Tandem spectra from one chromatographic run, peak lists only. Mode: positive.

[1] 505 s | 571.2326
329.1406 100
287.1292 81
231.0658 61
273.0796 40
288.1314 27
345.2428 27
330.1407 20
245.0830 14
338.1033 12
203.0352 10
255.0672 10
232.0688 10
271.0947 10
215.0291 9
273.0198 8
568.2066 8
182.0896 8
346.2390 8
266.1610 7
352.1196 7
329.0706 7
351.1255 7

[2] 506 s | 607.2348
607.2312 100
365.1319 55
366.1379 12
324.1210 7
159.0434 5
505.1713 5
604.3378 4
258.0785 3
231.1229 3
326.1401 3
338.1317 3
592.2884 3
347.2534 3
605.1880 3
604.1806 3
244.1825 3
257.0573 3
267.1640 3
416.0791 3
521.9880 3
605.5418 3
281.1052 3

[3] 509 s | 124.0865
124.0880 100
83.0639 8
84.9595 5
102.9670 5

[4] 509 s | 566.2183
324.1233 100
566.2180 85
510.1568 61
253.0868 58
325.1311 47
511.1563 29
338.1028 16
337.1058 14
310.1084 13
306.1070 12
250.1576 11
282.1472 10
270.0822 10
283.0413 10
242.0479 9
254.1167 9
339.1075 9
272.0568 8
282.0790 8
532.7964 7
159.1176 7
267.1089 7

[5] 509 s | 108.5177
98.5104 100
87.0005 14
106.5359 14
86.5044 13
96.0074 13
97.5135 12
87.2357 5

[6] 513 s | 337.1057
337.1064 100
335.1696 50
324.0826 36
335.1165 29
330.9581 16
149.1335 15
302.0934 15
335.2133 14
282.0874 14
229.0434 14
307.1712 14
172.0972 13
264.1627 13
297.0346 13
303.7322 13
294.8938 12
295.2697 12
319.8763 12
169.1001 11
260.0581 11
274.0842 11
292.1007 10

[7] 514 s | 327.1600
327.1620 100
285.1139 19
297.1156 12
239.0639 10
211.0767 7
311.8093 7
315.1043 6
295.1554 6
177.0459 5
101.0729 5
275.0789 5
227.0792 4
271.0968 4
297.0578 4
314.1848 4
161.1338 4
314.1596 4
161.0990 4
312.8991 4
123.0767 4
129.0679 4
198.1072 4

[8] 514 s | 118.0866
118.0869 100
99.5043 6

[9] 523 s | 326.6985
306.1869 100
195.0539 81
264.1569 64
177.0463 62
315.1902 56
279.1606 39
297.1122 38
270.1586 33
306.6884 30
147.1177 30
261.1000 27
315.6940 26
159.0346 21
271.0951 21
159.1158 19
137.1340 17
171.1151 16
177.1303 13
201.1688 13
297.1831 13
141.0230 13
281.0824 13

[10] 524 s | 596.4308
596.4288 100
537.3950 28
493.3261 9
538.4018 7
435.3230 5
319.2426 5
147.1201 5
494.3337 5
145.1012 4
83.0466 3
363.2676 3
381.2738 3
181.0903 3
201.1682 3
417.3150 3
133.1024 3
197.1321 3
143.0903 3
266.1553 2
229.0845 2
337.1018 2
338.1023 2

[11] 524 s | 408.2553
408.2544 100
246.1151 46
187.0766 13
121.0286 5
230.1200 5
173.0961 4
152.0676 4
306.1943 4
247.1167 3
387.2066 3
161.1331 3
180.0609 3
86.0231 3
218.1173 2
105.0685 2
200.9338 2
164.0685 2
153.0803 2
201.8827 2
245.9682 2
266.0518 2
158.9570 2

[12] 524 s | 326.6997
195.0551 100
306.1885 68
271.0978 44
315.1944 43
159.0350 38
177.0451 38
273.1615 35
264.1581 22
269.1248 19
306.6840 18
147.1180 16
285.1133 16
258.1379 15
326.7000 15
270.1558 14
259.0985 12
279.1107 12
239.0702 12
237.1299 11
267.1760 11
123.1168 11
243.0751 11

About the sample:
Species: Citrus sinensis
Mass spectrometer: maXis 4G
Preparation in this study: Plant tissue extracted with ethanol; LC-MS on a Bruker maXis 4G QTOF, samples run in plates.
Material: Roots
Hlb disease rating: 3
Strain: Hamlin
Genotype: rootstock: Swingle
Study: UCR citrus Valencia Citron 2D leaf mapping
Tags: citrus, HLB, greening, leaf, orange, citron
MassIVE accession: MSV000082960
